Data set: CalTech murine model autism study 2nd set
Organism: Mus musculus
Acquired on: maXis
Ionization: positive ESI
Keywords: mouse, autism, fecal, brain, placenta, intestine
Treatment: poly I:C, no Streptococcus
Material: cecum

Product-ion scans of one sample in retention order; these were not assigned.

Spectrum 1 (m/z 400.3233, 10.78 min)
Peak m/z	rel. int.
400.3271	999
359.1946	98
145.1049	79
382.7002	70
372.7044	68
111.1168	64
218.9585	62
219.8965	62
333.8175	60
123.1185	58
142.0872	58
363.0624	58
390.2489	58
189.1230	55
367.3406	55
367.3726	51
181.0344	49
254.1994	49
305.0983	49
360.2174	49
398.3948	49
119.0820	47
252.0603	47
254.2854	47
280.1296	45
294.3119	45
177.0053	43
245.2218	43
285.2513	43
369.8555	43
177.1679	41
310.8084	41
385.3110	41
398.3482	41
170.0237	38
281.2189	38

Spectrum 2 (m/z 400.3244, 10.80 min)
Peak m/z	rel. int.
400.3244	999
285.2639	181
383.3371	165
340.2616	134
115.9636	130
152.1389	130
334.1947	130
383.3103	130
219.9874	126
270.1938	122
295.2356	122
213.1483	118
239.1787	118
398.1990	118
106.0624	114
123.0699	114
255.2155	114
338.6704	114
159.0300	110
161.0961	106
266.1199	106
133.1034	98
299.1934	98
380.4053	98
179.1791	94
244.2587	94
317.2018	94
166.0812	90
175.0164	90
270.8100	90
398.3530	90
137.0615	87
174.0548	87
237.9903	87
365.3122	87
95.0858	83

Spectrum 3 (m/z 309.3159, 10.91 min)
Peak m/z	rel. int.
309.3144	999
270.2812	270
81.0705	129
243.9245	118
109.0926	106
278.1089	97
162.9091	82
252.1574	79
95.0860	76
307.2209	73
276.0081	68
238.9179	65
296.1868	65
233.1524	62
292.3109	59
97.0643	53
176.0677	53
307.3008	53
202.7595	50
220.9056	50
275.2015	50
204.7663	35

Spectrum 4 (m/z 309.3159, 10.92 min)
Peak m/z	rel. int.
309.3154	999
270.2812	413
95.0863	299
111.1110	102
81.0674	99
221.2317	93
179.0335	87
268.1752	87
307.2840	84
95.0676	81
237.1431	81
247.1057	75
270.2465	75
162.0935	69
171.1128	66
115.0369	63
149.1312	63
240.9230	60
274.0662	60
271.2859	54
256.8558	42
269.2875	42
261.9112	36

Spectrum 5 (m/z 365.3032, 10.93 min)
Peak m/z	rel. int.
365.3018	999
363.3012	175
306.1498	155
81.0764	122
221.2322	106
223.9319	103
200.1390	99
176.9847	96
215.1776	79
179.0435	76
363.1406	76
184.0771	73
232.0448	73
231.1008	69
283.0299	69
336.8841	69
245.1160	63
253.0666	56
363.1788	56
363.2095	56
197.1332	53
264.0898	50
305.2181	50
270.2140	36

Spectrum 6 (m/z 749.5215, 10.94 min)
Peak m/z	rel. int.
749.5198	999
421.2605	240
351.2559	120
747.5242	73
377.2696	54
747.4786	54
335.2545	47
746.3746	40
367.3279	39
422.2568	39
745.3992	39
409.3304	37
646.2888	37
747.3209	35
741.9531	34
368.3285	33
449.2441	33
308.2286	30
621.4802	30
327.2546	29
665.4064	29
711.5198	29
204.0923	28
305.0827	28
467.2550	27
640.2749	27
666.4490	27
140.9883	26
133.0838	25
186.0713	25
284.1695	25
452.3471	25
701.5552	25
709.3082	25
214.0612	24
351.1418	24

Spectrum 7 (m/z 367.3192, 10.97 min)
Peak m/z	rel. int.
367.3186	999
365.3046	242
346.7261	17
341.2327	16
365.2410	15
323.2159	13
362.2564	13
265.2026	11
76.0956	10
308.2257	10
351.1487	10
214.0151	9
251.2024	9
267.2510	9
272.2385	9
365.2195	9
160.9148	9
246.1109	9
304.8996	9
230.9027	9
323.1500	8
285.2905	7

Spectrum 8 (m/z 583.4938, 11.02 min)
Peak m/z	rel. int.
285.2423	999
301.1544	247
217.1960	225
299.1382	224
253.2168	182
235.2056	153
286.2453	123
583.4917	109
254.2177	79
123.1163	71
236.2122	68
179.1435	68
83.0843	66
281.2505	59
121.1022	53
111.1193	52
273.1279	52
133.0995	51
125.1310	50
273.1597	49
299.2538	46
267.2298	44
139.1127	39
581.3168	38
135.1140	37
151.1120	34
147.1152	34
157.1212	32
193.1949	31
175.1490	30

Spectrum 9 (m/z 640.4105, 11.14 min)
Peak m/z	rel. int.
640.4080	999
637.9346	258
638.4343	258
87.0438	122
599.4277	111
200.1171	101
600.4258	65
258.1609	62
588.8809	47
145.0743	44
589.3585	44
397.3744	39
596.4328	37
137.0056	34
229.1480	32
364.2287	32
279.2330	32
415.3676	32
467.2015	32
603.3946	32
446.2170	31
280.1687	30
638.3622	29
426.9536	28
428.2953	28
117.0898	26
264.2785	26
535.3259	26
318.6646	25

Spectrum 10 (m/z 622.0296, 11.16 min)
Peak m/z	rel. int.
622.0246	999
87.0449	241
618.4802	145
619.3712	143
254.2142	139
348.2560	138
619.4906	115
618.4175	105
233.1769	101
601.5004	95
620.3708	94
539.2865	92
351.2467	90
200.1608	84
620.4791	82
540.0193	75
367.3289	73
397.3892	73
195.1465	69
160.1155	67
133.0928	65
481.4219	65
145.1026	61
328.3194	61
441.3593	61
135.0954	59
311.9527	59
393.9645	59
560.2618	59
189.1321	57
269.9356	57
474.7439	57
524.1108	57
606.1405	57
141.1258	55
273.1097	55

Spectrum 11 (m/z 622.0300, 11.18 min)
Peak m/z	rel. int.
622.0289	999
619.3743	270
618.4733	158
619.4702	153
253.2125	124
620.3807	122
619.4222	109
348.2643	77
340.2381	71
620.4814	68
349.2635	66
600.4486	66
117.0901	64
241.2115	64
293.2154	64
87.0344	63
101.1022	63
203.1021	61
175.0790	59
483.4387	59
619.5648	59
270.2552	58
177.1753	56
227.8557	56
415.2372	56
539.9995	56
98.1111	54
574.0203	54
233.1752	53
247.1753	51
603.5068	49
269.9266	48
448.3132	46
571.4668	46
194.9688	45
249.1090	43

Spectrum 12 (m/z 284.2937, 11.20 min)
Peak m/z	rel. int.
284.2978	999
282.2825	220
261.9007	138
115.9679	127
230.8658	110
238.8775	107
241.2547	103
265.2577	103
207.8819	96
215.8865	93
245.9638	93
242.2838	90
217.8924	86
85.1044	83
111.1157	83
195.8687	83
124.0931	79
192.9141	79
268.2521	79
243.2846	72
251.9088	72
192.8727	69
116.9719	62
139.1099	59
203.8963	59
269.3022	59
174.0415	55
192.1673	55
234.0432	55
253.9026	41

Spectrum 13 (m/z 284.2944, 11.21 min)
Peak m/z	rel. int.
284.2984	999
279.9074	120
238.8769	111
82.9449	94
233.8926	85
282.2849	77
195.0641	74
86.0518	71
173.0119	71
166.0492	68
197.0067	68
222.8942	68
168.1699	63
207.8829	63
181.0735	60
227.1051	60
261.8995	60
118.9686	54
243.1356	54
162.1299	51
238.2479	48
262.2574	34

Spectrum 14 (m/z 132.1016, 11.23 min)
Peak m/z	rel. int.
86.0978	999
132.0999	596
98.0075	442
111.0242	337
115.9548	193
119.0100	175
97.0107	158
78.9985	153
122.0222	149
88.0074	145
100.0170	136
106.0136	127
110.0080	123
107.0113	118
109.0209	101
112.0172	88
87.0954	70

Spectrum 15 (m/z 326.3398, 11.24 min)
Peak m/z	rel. int.
326.3418	999
238.8760	113
261.8886	101
267.2583	87
298.2016	82
184.0662	77
245.8884	77
264.1602	72
279.9069	72
185.8784	70
313.2285	63
302.9299	60
195.0638	58
202.0825	58
210.8728	58
211.8715	58
284.9171	58
123.1010	55
244.8883	55
81.0703	53
303.2832	53
116.9711	51
147.0733	51
212.0197	51
324.3335	51
282.2800	48
245.0780	46
284.2654	46
304.9177	43
302.9112	41
215.2252	39
243.8836	34
309.2766	34

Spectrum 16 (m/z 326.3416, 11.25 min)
Peak m/z	rel. int.
326.3440	999
279.9106	143
284.2990	123
233.9034	113
253.1325	104
263.9101	101
261.8939	91
280.8995	81
141.9879	79
145.0202	79
76.0773	76
115.9667	67
282.1022	67
284.9170	67
282.8947	64
228.8950	59
243.8815	57
286.2895	57
302.9158	57
147.1153	54
152.0623	54
247.0927	54
275.1648	54
280.2355	54
256.8810	52
193.8732	49
283.2261	49
324.3256	49
158.9191	47
187.9827	44
238.8762	44
244.9464	44
153.1657	42
234.8945	32

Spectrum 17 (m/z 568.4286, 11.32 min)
Peak m/z	rel. int.
568.4316	999
175.1479	262
173.1316	242
282.2780	189
145.1009	183
476.3583	177
565.4708	169
120.0954	163
157.1010	158
121.0983	132
291.2170	124
196.1272	121
213.1647	121
309.3311	121
182.1077	118
133.0998	115
209.1287	115
566.4622	115
171.1790	110
146.1074	104
283.2856	104
551.0160	104
134.0712	101
566.4232	101
184.1216	93
227.1444	93
294.3127	93
191.0832	90
238.1718	90
349.2427	87
403.0617	87
125.0047	84
210.1387	84
353.0421	84
423.2627	82
461.3266	82

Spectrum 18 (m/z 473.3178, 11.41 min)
Peak m/z	rel. int.
361.1925	999
473.3173	837
249.0681	351
305.1270	300
417.2556	218
471.3277	178
362.1972	108
418.2653	56
250.0688	51

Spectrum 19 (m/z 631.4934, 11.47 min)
Peak m/z	rel. int.
631.4915	999
333.2358	349
321.2411	227
334.2432	150
629.4454	60
629.4676	54
272.1721	36
495.4394	33
629.9802	31
170.8734	28
552.7252	28
601.3998	28
309.2014	27
539.4408	27
280.2316	26
105.0714	24
332.9335	24
337.1601	24
220.0665	23
545.3723	23
107.0509	22
184.0665	22
346.9942	22
410.1315	22
322.2428	22
281.2510	21
312.2621	21
207.8085	20
209.0864	20
281.1729	20
322.2255	20
338.2416	20
589.2248	20
233.1747	19
322.1808	19
616.4788	18

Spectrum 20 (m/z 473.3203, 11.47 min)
Peak m/z	rel. int.
473.3160	999
361.1951	565
471.3338	398
417.2469	235
249.0666	212
471.3830	202
188.1089	161
216.1110	151
305.1293	129
153.0002	125
169.0155	112
407.7531	112
284.8197	103
301.1346	103
411.3722	96
241.2176	93
263.2380	90
251.0680	87
360.4447	87
412.3217	87
453.3713	87
94.0770	84
199.1410	84
417.3410	80
133.9730	77
243.1510	77
326.2774	71
402.2810	71
459.7594	71
155.0091	67
228.1400	67
306.1430	67
427.7533	67
198.0930	64
226.0609	64
299.2505	64

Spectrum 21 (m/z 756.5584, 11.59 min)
Peak m/z	rel. int.
756.5604	999
754.5407	41
753.5865	23
310.2750	22
389.2516	20
754.9962	20
123.0563	19
184.0731	19
362.7304	18
502.3566	17
502.3063	16
272.1031	15
702.4464	15
227.1992	15
579.0005	14
736.5458	14
292.2260	14
442.7926	14
137.1298	13
311.1826	13
339.2886	13
706.3950	13
754.6801	13
286.2422	12
319.2051	12
722.5111	12
175.1353	12
247.0569	12
475.2806	12
753.9462	12

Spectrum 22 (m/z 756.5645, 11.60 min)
Peak m/z	rel. int.
756.5609	999
184.0746	30
249.1437	18
397.2524	14
125.1263	13
350.8510	13
753.5308	13
754.0290	13
371.9224	12
755.0186	12
206.0574	11
433.2807	11
108.0854	11
255.2037	11
117.0867	10
221.1377	10
503.3287	10
754.4738	10
237.1615	10
244.9975	10
306.2790	10
316.2813	10
369.2074	10
454.2989	10
588.3577	10
664.5453	10
167.0703	9
741.5842	9
752.5412	9
754.4269	9
754.5098	9
173.0163	9
177.1275	9
341.2969	9
367.2039	9
619.4258	9

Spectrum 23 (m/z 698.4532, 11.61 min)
Peak m/z	rel. int.
698.4525	999
695.9753	240
696.4763	222
87.0448	130
184.0711	61
355.2562	27
279.0056	27
660.3705	25
325.2242	24
695.5642	24
696.8394	22
675.4554	21
675.9656	21
173.1157	20
351.2592	19
656.3973	19
695.4725	19
417.2436	18
673.4621	18
696.5649	18
682.0178	18
140.0886	17
144.0679	17
646.4217	17

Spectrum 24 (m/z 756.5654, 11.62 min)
Peak m/z	rel. int.
756.5605	999
754.0065	47
387.3172	41
685.3807	38
512.3345	36
99.0839	33
284.2336	33
319.0164	32
301.2114	31
710.7073	31
750.5190	31
205.0851	31
254.1051	31
420.4695	31
669.9376	31
458.2880	30
516.4105	30
754.0607	30
454.2946	29
515.9191	29
367.2836	28
569.6575	27
613.6528	27
184.9739	26
533.3240	26
637.2999	26
181.0900	25
189.0289	25
334.8896	25
337.2316	25
340.7952	25
722.6459	25
754.4871	25
178.1598	24
233.1762	24
334.2093	24

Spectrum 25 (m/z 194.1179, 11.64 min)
Peak m/z	rel. int.
194.1193	999
138.0552	104
153.1140	104
97.0661	95
148.1138	76
154.9663	76
135.0444	66
102.9485	44

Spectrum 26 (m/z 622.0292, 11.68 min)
Peak m/z	rel. int.
622.0247	999
348.2552	241
620.3698	207
619.3685	201
540.0107	173
619.4863	145
618.9056	136
214.9454	116
618.4064	116
619.4482	114
620.5007	114
114.0076	108
186.1263	97
254.1513	97
149.1404	94
455.9905	91
546.4491	91
415.9627	82
444.3686	79
558.0237	79
239.1663	77
495.3116	77
269.9403	74
327.2382	74
369.2806	74
561.4205	74
602.3922	74
289.9379	71
290.9000	71
161.1315	68
270.2151	68
306.2222	68
515.3248	68
226.0014	65
259.0758	65
395.3427	65

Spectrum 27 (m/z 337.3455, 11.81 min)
Peak m/z	rel. int.
337.3455	999
81.0711	264
125.1340	131
123.1154	99
171.1145	99
295.7218	97
138.0559	94
167.9217	94
95.0877	85
85.1013	79
99.1188	77
185.0814	77
179.0393	74
262.1753	74
198.1810	68
93.0672	65
212.0000	65
314.1119	65
299.0090	62
142.9518	57
277.9918	57
135.1226	51
215.0432	45
335.1966	45
240.8945	43
305.2086	37
267.2517	34
266.2791	31

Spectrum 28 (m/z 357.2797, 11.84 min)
Peak m/z	rel. int.
355.3840	999
337.3416	678
338.3422	618
181.1275	583
184.0726	547
201.1679	523
189.0000	440
355.3387	428
215.1783	416
187.0298	369
310.3064	369
269.2123	357
133.0935	345
280.2979	345
262.1674	333
300.2747	333
80.9468	321
261.1827	321
307.2574	321
135.1152	309
314.3108	309
296.2943	297
297.2534	273
354.7532	273
282.0142	262
305.1717	262
125.1334	250
331.9131	238
355.2619	238
173.0094	226
173.1336	226
227.0756	226
300.1098	226
311.3094	226
339.2728	226
121.0867	214

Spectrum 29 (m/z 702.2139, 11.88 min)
Peak m/z	rel. int.
184.0748	999
355.0681	718
371.1028	600
223.0609	585
285.0103	473
299.0606	446
359.0261	419
698.9524	371
225.0419	349
297.0857	287
445.1160	271
699.4559	239
356.0692	222
429.0825	214
302.0603	189
87.0425	184
281.0521	179
372.0989	167
224.0661	164
175.1348	159
266.9990	142
248.9906	135
698.4396	135
215.1775	132
175.1536	122
360.0247	122
446.1124	117
117.0898	115
373.0980	107
430.0947	107
169.0314	102
233.1727	102
300.0546	102
186.0757	100
341.0219	100
702.2063	100

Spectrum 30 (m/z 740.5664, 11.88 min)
Peak m/z	rel. int.
740.5656	999
737.4685	54
738.5255	39
529.3594	32
578.5209	32
736.4742	26
164.9237	25
738.1036	23
184.0769	22
737.3207	20
701.2418	20
737.1612	19
277.2166	18
286.2284	18
351.0314	17
486.3449	17
316.9875	17
737.5671	15
219.0202	15
528.3405	15
117.0896	14
142.0931	14
332.7361	14
237.9424	13
362.7448	13
387.3964	13
592.3406	13
605.1907	13
173.0090	13
185.1404	13
245.1534	13
699.5051	13
199.1159	12
305.1750	12
457.0662	12
687.5159	12

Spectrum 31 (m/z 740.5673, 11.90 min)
Peak m/z	rel. int.
740.5709	999
184.0736	113
578.5154	97
738.5125	75
737.5039	65
737.1510	62
117.0897	57
736.5012	56
140.0673	52
441.9781	49
218.2062	48
579.4840	45
737.3777	45
693.9021	44
498.2710	40
485.3134	38
580.5467	38
189.0157	37
279.2323	37
345.2806	37
101.0934	36
327.2894	36
348.1866	36
233.1154	35
253.1574	34
191.0730	33
237.1901	33
128.0625	31
131.0358	31
395.0315	31
720.5367	31
415.3005	30
675.4836	30
738.1562	29
738.6245	29
97.0271	28

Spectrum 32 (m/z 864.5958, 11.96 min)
Peak m/z	rel. int.
864.5951	999
292.2989	616
534.3247	464
286.0688	240
846.5771	107
535.3310	104
243.0285	91
441.2954	84
390.2771	79
313.2783	77
341.3038	70
693.4966	66
310.3046	65
861.5283	60
307.9396	57
603.4772	57
860.6132	57
317.0521	54
391.2809	54
862.6014	49
860.5327	47
860.6733	47
735.4129	46
179.1167	45
828.7576	45
847.6041	45
862.5210	45
92.0646	43
283.7430	43
286.1406	43
293.2956	43
493.3115	43
145.0939	42
208.0223	42
626.3648	42
724.5197	41

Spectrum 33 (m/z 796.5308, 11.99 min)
Peak m/z	rel. int.
796.5347	999
252.2685	712
286.0702	491
494.2861	456
117.0915	338
175.1343	307
793.4841	269
233.1742	197
495.2938	128
204.1545	124
238.2577	120
778.5121	110
476.2767	108
480.2663	107
253.2712	102
270.2741	98
794.4901	97
349.2569	95
184.0757	89
115.0783	86
243.0310	81
793.6335	77
519.2032	63
299.2577	56
350.2503	56
287.0692	55
495.2487	55
331.2912	54
268.0562	52
291.2108	50
365.0857	48
465.3273	48
217.1481	47
780.5052	47
793.3734	47
348.9211	46

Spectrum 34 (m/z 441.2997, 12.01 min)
Peak m/z	rel. int.
441.2967	999
439.3889	190
215.1800	187
159.1155	145
87.0448	142
219.1689	139
231.2089	130
199.1666	121
189.1621	118
439.3598	118
149.1316	115
315.1546	112
203.1330	109
381.0102	97
438.3515	97
112.9998	91
139.0737	81
190.1582	81
334.9124	81
109.1040	78
133.1036	78
205.1905	78
223.0833	78
95.0840	75
163.1474	75
384.0683	69
209.0152	66
220.2103	66
299.2666	66
417.8279	66
203.0050	60
233.9118	60
245.2258	60
251.8034	60
337.2702	60
382.4146	60

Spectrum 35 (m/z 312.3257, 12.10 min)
Peak m/z	rel. int.
312.3297	999
280.1994	77
123.1206	75
281.2549	71
292.1235	71
121.1017	52
295.1270	52
207.1682	47
310.1826	43
193.0731	26

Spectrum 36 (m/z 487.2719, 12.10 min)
Peak m/z	rel. int.
487.2689	999
203.1411	248
219.1741	148
485.3079	128
332.0956	124
484.4803	93
480.2605	82
485.3504	78
133.0576	74
190.9053	72
145.0460	70
265.0443	70
479.7533	70
163.1141	67
415.1562	67
86.0972	65
302.0468	65
414.2540	65
469.2088	65
106.0754	61
199.1293	61
318.0671	61
320.0911	61
338.0990	61
480.7407	61
242.8461	59
484.8218	59
119.0838	56
354.1400	56
434.2586	56
236.0398	54
259.1660	54
284.2505	54
288.0274	54
302.8509	52
303.0836	52

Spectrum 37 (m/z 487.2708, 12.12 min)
Peak m/z	rel. int.
487.2696	999
314.2738	176
333.0967	161
284.2607	146
203.1459	142
354.1310	135
267.9523	131
250.0320	116
165.0679	112
340.3371	112
270.2396	101
302.2703	101
304.0550	101
167.0189	97
242.8475	97
332.1099	97
484.8653	97
485.4120	97
276.2305	90
297.0471	90
300.8098	90
471.3560	86
101.0635	82
299.0461	82
324.0601	82
220.0150	79
237.0418	79
318.0499	79
445.5089	79
240.2276	75
470.7455	75
485.1289	75
220.1770	71
280.0746	71
461.2003	71
252.8850	67

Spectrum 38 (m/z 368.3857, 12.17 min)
Peak m/z	rel. int.
368.3907	999
366.3748	160
350.3565	64
195.1805	54
75.0446	50
125.1402	50
186.1839	49
193.0916	49
296.2892	44
97.0969	42
200.2047	42
226.2133	42
257.2664	42
158.1052	39
186.0783	37
255.1289	35
263.1065	35
338.3784	34
352.0708	34
83.0780	32
184.0029	32
197.2212	32
347.2285	32
133.0982	30
349.3541	29
214.8797	27
218.8712	27
256.2601	25
284.2935	25
179.0328	20
129.0520	18
215.1794	18

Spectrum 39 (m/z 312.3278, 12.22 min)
Peak m/z	rel. int.
312.3279	999
270.2784	164
272.9873	133
238.1148	120
310.3185	106
279.2348	92
135.0833	86
224.1518	82
251.2824	82
239.1429	79
163.1528	75
220.2120	75
265.2391	75
210.8405	65
271.2865	48

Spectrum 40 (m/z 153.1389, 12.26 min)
Peak m/z	rel. int.
153.1409	999
126.0935	97
136.0155	82
